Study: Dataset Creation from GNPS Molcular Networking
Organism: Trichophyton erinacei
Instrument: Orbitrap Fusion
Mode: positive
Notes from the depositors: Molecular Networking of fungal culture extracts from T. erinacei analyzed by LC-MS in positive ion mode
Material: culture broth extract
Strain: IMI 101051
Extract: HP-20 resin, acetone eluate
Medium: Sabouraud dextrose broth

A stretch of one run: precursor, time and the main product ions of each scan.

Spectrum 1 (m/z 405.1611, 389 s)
357.191:100 387.209:42 359.146:32 369.180:10 360.118:7 388.152:5

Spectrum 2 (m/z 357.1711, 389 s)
311.190:100 312.182:42 198.096:28 210.134:25 164.086:12 244.083:11 199.061:6 171.064:6

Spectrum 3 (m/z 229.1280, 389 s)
183.099:100 156.065:77 168.094:46 170.128:33 184.095:23 212.097:16 185.123:15 200.054:14 202.024:13 201.098:11

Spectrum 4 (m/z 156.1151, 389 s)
129.079:100 130.090:9 128.010:4

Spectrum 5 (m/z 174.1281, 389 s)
156.120:100 132.155:43 144.011:7 146.118:7

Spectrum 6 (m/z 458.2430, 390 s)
440.218:100 430.219:20 441.183:16 412.336:16 327.152:13 422.225:10 431.205:8 288.169:6 254.105:5 413.300:4

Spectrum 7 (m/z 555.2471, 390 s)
538.176:100 536.094:82 537.222:72 519.203:63 518.163:29 527.174:29 441.078:24 546.524:22 393.074:21 510.879:17

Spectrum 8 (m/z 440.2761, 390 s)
412.242:100 327.120:80 422.269:61 395.093:21 309.104:18 423.203:16 413.151:15 394.195:11 328.103:11 396.265:10

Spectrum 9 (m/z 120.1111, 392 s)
103.108:100 93.202:18 104.094:12 91.022:8

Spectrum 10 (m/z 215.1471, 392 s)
120.088:100 187.146:97 170.109:18 188.124:10 68.020:8 69.970:5 121.067:5

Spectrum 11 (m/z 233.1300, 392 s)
120.098:100 170.100:59 86.102:57 188.063:52 187.137:32 215.054:18 205.241:8 67.999:6 171.177:6 114.057:6

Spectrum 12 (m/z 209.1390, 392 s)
191.169:100 149.147:32 163.122:25 165.091:8 192.080:5 137.143:4

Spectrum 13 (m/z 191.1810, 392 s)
163.092:100 149.123:27 173.128:14 161.127:12 164.086:10 162.076:5

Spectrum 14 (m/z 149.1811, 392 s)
134.075:100 133.102:41 121.022:11 145.067:9 135.173:5

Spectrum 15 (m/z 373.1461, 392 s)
345.165:100 346.162:12 284.146:10 226.060:6 302.119:6 217.173:6 245.125:5 315.997:5 355.113:5

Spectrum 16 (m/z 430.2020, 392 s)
413.144:100 258.123:83 412.133:55 402.207:42 364.173:35 394.221:26 401.117:23 173.114:22 411.267:21 383.185:17

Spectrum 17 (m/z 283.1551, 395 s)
239.091:100 237.159:34 211.107:23 265.001:22 240.100:18 247.106:18 235.156:15 223.168:10 238.083:8 255.122:6

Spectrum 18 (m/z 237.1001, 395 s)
219.045:100 220.105:20 209.164:19 207.110:17 208.167:6 182.086:6 195.108:5

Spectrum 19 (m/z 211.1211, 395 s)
193.052:100 169.061:71 206.091:27 193.970:20 205.101:18 207.097:12 167.050:11 170.048:6 194.987:5

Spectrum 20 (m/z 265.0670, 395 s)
235.090:100 223.050:94 237.073:88 236.085:54 222.066:54 247.068:52 195.069:40 167.049:39 211.024:25 206.130:17

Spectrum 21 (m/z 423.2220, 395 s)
405.179:100 357.227:75 279.176:13 406.216:10 387.156:7 358.196:4

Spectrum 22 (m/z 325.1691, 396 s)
297.198:100 250.135:29 212.035:17 183.147:13 298.168:8 251.150:7

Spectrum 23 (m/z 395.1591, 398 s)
377.084:100 349.230:69 378.111:28 168.033:27 376.106:25 350.112:24 366.157:22 365.231:21 351.179:20 347.104:20

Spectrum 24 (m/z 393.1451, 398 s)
375.154:100 345.177:71 376.101:47 318.244:43 346.102:41 366.119:36 347.103:31 349.145:31 319.142:25 365.015:25

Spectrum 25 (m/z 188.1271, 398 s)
160.065:100 132.086:85 145.986:53 120.079:25 117.152:16 171.008:10 160.985:9 91.921:8 118.129:7 144.087:7

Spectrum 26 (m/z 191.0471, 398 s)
162.158:100 172.047:49 161.046:45 121.163:45 107.077:25 160.031:25 120.056:22 145.001:15 144.176:12 134.175:9

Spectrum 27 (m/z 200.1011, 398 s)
171.975:100 173.080:40 182.054:40 158.003:22 156.103:15 145.146:12 70.004:11 171.086:11 152.067:8 130.039:7

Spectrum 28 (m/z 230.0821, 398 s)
183.044:100 170.068:97 156.094:74 184.066:63 168.087:57 212.105:47 202.101:41 185.096:18 186.108:13 200.056:10

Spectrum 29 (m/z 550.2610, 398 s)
532.247:100 522.303:72 533.237:30 340.164:24 408.278:22 436.275:18 523.254:18 479.195:12 351.127:8 437.202:8

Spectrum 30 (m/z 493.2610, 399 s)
465.264:100 475.209:43 466.218:23 351.195:16 476.162:12 396.210:11 406.208:10 380.119:9 422.224:8 283.171:8

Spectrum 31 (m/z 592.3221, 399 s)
574.295:100 564.301:69 493.265:49 575.354:15 547.376:15 565.318:15 477.132:11 408.241:10 521.275:8 450.297:7

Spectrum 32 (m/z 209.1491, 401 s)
191.082:100 149.106:30 163.143:26 192.065:7 164.059:7 165.056:6 161.113:4 137.148:4

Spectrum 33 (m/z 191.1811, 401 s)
163.085:100 149.117:26 173.029:15 161.134:14 164.108:9 162.067:5

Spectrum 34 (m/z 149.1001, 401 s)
134.012:100 132.996:80 121.065:69 94.112:32 131.147:20 106.104:17 132.076:14 140.084:9

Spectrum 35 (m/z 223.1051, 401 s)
167.029:100 195.110:23 204.119:22 206.068:20 185.071:19 207.076:16 205.100:11 168.017:11 219.105:6 218.113:5

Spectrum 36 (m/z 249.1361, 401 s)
221.113:100 206.087:21 193.067:17 207.111:16 222.095:15 204.071:10 222.972:7 220.186:6 232.118:4 219.086:4

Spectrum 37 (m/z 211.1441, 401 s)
206.068:100 205.109:91 193.103:56 169.115:44 207.080:23 167.026:9 194.096:7 204.196:5 194.950:5 170.026:4

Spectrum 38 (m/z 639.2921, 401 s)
621.286:100 611.300:34 622.282:17 612.261:13 440.302:6 483.233:5 537.284:5 424.210:5 511.289:5 526.275:4

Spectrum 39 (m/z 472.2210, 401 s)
284.119:100 189.094:86 454.200:28 171.055:26 285.132:17 444.127:16 302.208:13 397.165:9 455.256:6 190.151:6

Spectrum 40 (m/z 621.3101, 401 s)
603.327:100 593.305:35 522.297:32 604.323:27 420.247:22 458.400:10 491.245:10 550.216:10 493.214:10 359.166:9

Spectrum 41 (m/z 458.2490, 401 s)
440.195:100 430.230:31 412.221:17 327.195:16 441.264:15 422.194:8 345.156:8 431.185:6 288.151:6 254.177:5

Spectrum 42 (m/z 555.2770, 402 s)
537.268:100 536.289:80 538.193:59 519.179:46 528.185:22 489.198:20 527.228:20 526.211:19 539.165:17 520.083:17

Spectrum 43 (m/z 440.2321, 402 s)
327.091:100 412.243:91 422.177:37 328.057:21 395.169:19 309.165:17 413.201:16 423.249:12 394.176:12 396.205:7

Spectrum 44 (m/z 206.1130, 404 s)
201.087:100 178.949:61 203.063:40

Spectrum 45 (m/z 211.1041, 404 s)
193.094:100 169.095:69 205.148:30 193.959:22 206.121:17 207.043:16 167.091:9 170.092:9 185.075:5

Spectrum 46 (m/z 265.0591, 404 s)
223.124:100 235.058:97 236.088:81 222.056:78 237.054:67 247.116:54 211.057:53 167.027:44 195.076:39 248.001:13

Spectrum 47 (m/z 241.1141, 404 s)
223.238:100 213.125:82 211.122:69 212.127:49 158.028:33 205.066:29 214.149:27 122.046:16 224.184:13 181.139:13

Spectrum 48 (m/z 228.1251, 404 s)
200.097:100 116.071:68 181.105:47 143.118:26 70.052:26 85.049:25 97.998:23 115.093:22 182.023:18 144.110:14

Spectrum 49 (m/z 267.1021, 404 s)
249.097:100 208.130:93 221.080:73 182.107:67 195.152:39 239.138:32 250.096:28 209.141:14 222.037:13 182.960:11

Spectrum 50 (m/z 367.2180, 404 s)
339.218:100 169.100:11 340.230:10 254.163:8 268.174:6 197.106:5

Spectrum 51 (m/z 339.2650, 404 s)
237.206:100 254.178:68 265.209:37 138.124:24 242.158:22 197.164:20 238.216:13 169.135:11 266.158:6 243.118:4

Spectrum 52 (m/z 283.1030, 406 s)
239.122:100 265.094:24 211.134:23 247.108:22 240.048:17 235.129:15 223.087:10 236.114:6 237.202:5 266.064:5

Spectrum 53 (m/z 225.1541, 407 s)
197.127:100 218.119:13 207.109:9 219.058:9 198.049:8 216.152:5 84.012:4

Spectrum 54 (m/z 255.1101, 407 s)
237.113:100 96.096:61 209.157:50 238.082:47 226.180:42 183.996:31 239.299:26 228.117:21 195.987:21 185.166:19

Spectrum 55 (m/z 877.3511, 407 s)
849.330:100 850.306:31 730.313:24 463.240:15 731.331:8 640.307:7 406.202:6 415.111:5 560.248:4

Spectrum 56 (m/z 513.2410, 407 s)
495.194:100 496.110:55 369.241:18 486.136:15 339.268:15 357.172:13 447.166:12 400.150:11 477.134:10 489.199:9

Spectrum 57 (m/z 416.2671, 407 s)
341.200:100 270.081:37 313.198:21 342.140:16 171.069:15 246.182:8 271.028:7 398.159:6 242.090:5

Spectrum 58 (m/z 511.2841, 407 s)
483.300:100 484.291:24 493.270:16 341.187:7 188.086:7 412.232:7 466.215:6 494.210:4 270.159:4

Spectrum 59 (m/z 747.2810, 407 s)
719.341:100 729.263:92 730.226:38 676.260:38 650.229:32 728.258:29 710.171:24 720.315:23 575.245:22 701.289:20

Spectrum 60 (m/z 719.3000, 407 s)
650.269:100 701.316:63 651.332:36 702.347:34 593.292:29 494.205:13 425.113:9 594.237:8 674.254:8 632.177:7

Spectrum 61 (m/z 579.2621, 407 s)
515.267:100 561.180:88 551.225:80 562.108:27 508.134:16 465.297:12 460.117:11 480.060:10 375.174:9 534.328:8

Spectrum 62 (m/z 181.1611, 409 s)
113.100:100 153.093:45 86.085:12 68.010:5 85.044:5 114.011:4

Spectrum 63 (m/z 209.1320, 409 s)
86.031:100 181.202:42 191.116:18 166.099:12 136.084:11 192.024:10 149.068:7 163.110:7 68.983:5 67.972:4

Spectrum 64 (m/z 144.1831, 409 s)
117.107:100 127.036:61 128.038:13 118.067:12 114.986:5

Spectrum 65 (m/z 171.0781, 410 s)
154.093:100 144.025:60 155.068:13 156.068:11 144.998:7 142.028:4

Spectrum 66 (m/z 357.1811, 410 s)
244.101:100 164.113:71 311.110:48 312.133:22 245.027:16 210.145:12 198.103:11 164.985:9 141.103:4

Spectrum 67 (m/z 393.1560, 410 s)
375.111:100 345.148:92 315.105:16 375.912:10 266.127:9 333.153:9 347.008:9 357.173:8 314.043:8 345.979:7

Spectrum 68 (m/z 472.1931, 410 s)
454.210:100 444.238:100 445.162:29 455.184:28 387.125:19 268.197:12 375.106:12 427.185:12 325.103:10 290.142:7

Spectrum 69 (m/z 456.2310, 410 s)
438.219:100 428.260:20 439.255:15 339.139:13 286.153:10 410.251:4

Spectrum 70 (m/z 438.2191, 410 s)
410.255:100 381.227:86 353.198:49 411.220:17 420.198:16 382.184:15 354.135:10 421.191:5 268.130:5 240.184:5

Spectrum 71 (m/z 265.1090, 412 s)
235.093:100 223.080:96 236.059:84 237.084:82 222.121:73 247.124:72 211.075:50 167.001:42 195.140:31 169.149:19

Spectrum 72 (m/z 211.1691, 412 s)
193.121:100 169.060:70 206.186:25 194.082:20 167.075:19 205.109:18 207.142:12 170.054:11 195.080:4

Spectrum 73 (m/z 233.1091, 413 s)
203.090:100 173.057:57 204.068:50 161.104:27 215.084:24 120.040:23 147.047:17 187.086:16 188.166:15 174.025:13

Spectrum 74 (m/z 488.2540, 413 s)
460.270:100 461.272:19 470.199:11 375.196:9 188.104:7 341.134:6 284.138:5 443.296:5

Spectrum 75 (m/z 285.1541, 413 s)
115.058:100 268.084:19 171.080:15

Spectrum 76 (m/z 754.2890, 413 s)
736.287:100 735.272:73 717.373:54 737.385:52 640.299:48 718.312:40 687.197:16 441.149:11 701.204:11 533.129:11

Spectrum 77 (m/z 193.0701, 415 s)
188.195:100 189.003:44 190.024:13 165.948:7

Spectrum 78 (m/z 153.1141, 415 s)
125.107:100 70.026:99 124.089:67 136.081:45 86.102:13 112.091:12 136.921:6 56.033:6 126.115:5 94.041:4

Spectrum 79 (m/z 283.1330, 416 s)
239.108:100 211.125:23 265.051:23 247.109:23 240.061:18 235.143:16 223.122:11 236.116:6 266.013:5 248.111:5

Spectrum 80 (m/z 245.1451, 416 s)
203.072:100 219.007:31

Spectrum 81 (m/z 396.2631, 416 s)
368.221:100 378.220:57 369.106:17 379.161:11 351.178:5

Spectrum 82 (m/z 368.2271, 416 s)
351.215:100 294.153:93 283.137:70 350.123:39 223.169:36 195.112:26 352.136:24 295.162:23 284.075:18 243.164:17

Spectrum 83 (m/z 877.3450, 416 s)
849.351:100 730.276:31 850.310:23 463.217:13 387.153:11 415.278:10 406.190:7 640.270:6 731.292:6

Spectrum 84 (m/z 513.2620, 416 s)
477.180:100 495.244:60 496.257:31 478.525:22 447.132:21 459.269:20 429.244:15 339.183:12 244.033:10 469.187:9

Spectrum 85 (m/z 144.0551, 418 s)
127.088:100 117.977:57 126.166:47 128.063:21 115.013:18

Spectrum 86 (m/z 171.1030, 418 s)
154.053:100 144.024:51 155.070:14 156.186:8 142.066:7 145.029:5

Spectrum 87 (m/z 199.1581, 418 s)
153.118:100 136.131:66 86.049:53 171.134:47 154.094:17 181.160:12 67.931:5 172.177:4

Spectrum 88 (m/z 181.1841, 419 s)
113.126:100 153.116:57 86.058:20 136.147:12 70.038:8 114.125:7 68.019:6 154.096:5

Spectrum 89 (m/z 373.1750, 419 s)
345.215:100 346.089:18 302.110:13

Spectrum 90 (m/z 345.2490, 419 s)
271.094:100 226.091:77 243.150:60 248.126:49 172.164:33 169.040:27 328.192:23 272.094:15 244.130:11 226.939:9

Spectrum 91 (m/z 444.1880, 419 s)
416.226:100 283.063:73 426.132:68 375.095:60 427.156:35 417.145:34 373.222:26 401.124:24 265.058:23 235.160:20

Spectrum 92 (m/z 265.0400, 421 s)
223.109:100 235.095:92 247.121:72 236.050:65 222.090:60 237.091:53 195.072:40 167.061:40 211.180:38 246.142:19

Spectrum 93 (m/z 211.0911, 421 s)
193.054:100 169.109:82 206.076:33 205.113:28 194.040:22 167.028:13 207.073:11 170.112:9

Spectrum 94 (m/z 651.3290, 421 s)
536.239:100 479.161:84 341.125:36 398.200:34 537.255:28 480.228:20 518.294:15 283.140:10 437.271:8 508.236:7

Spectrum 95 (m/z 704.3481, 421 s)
686.328:100 676.287:54 687.305:49 605.276:19 479.207:16 677.356:16 607.246:15 451.182:14 536.270:14 659.276:14

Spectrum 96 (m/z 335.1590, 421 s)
194.118:100 251.102:77 307.179:46 225.151:46 279.142:35 197.121:28 182.155:22 180.062:20 239.125:15 208.101:15

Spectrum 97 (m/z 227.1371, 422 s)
86.083:100 199.175:98 136.102:26 210.156:19 182.156:18 154.048:13 153.168:11 181.170:10 171.209:10 210.912:8

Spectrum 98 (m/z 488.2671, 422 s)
460.212:100 461.200:22 470.199:11 188.091:9 375.196:9 284.170:6

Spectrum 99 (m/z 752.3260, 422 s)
734.307:100 716.263:45 717.300:38 735.277:35 686.343:16 608.310:9 687.275:7 698.214:7 729.018:5 725.333:5

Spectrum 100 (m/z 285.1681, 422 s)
115.091:100 268.079:21 170.959:17 116.099:8 172.005:8 189.081:5
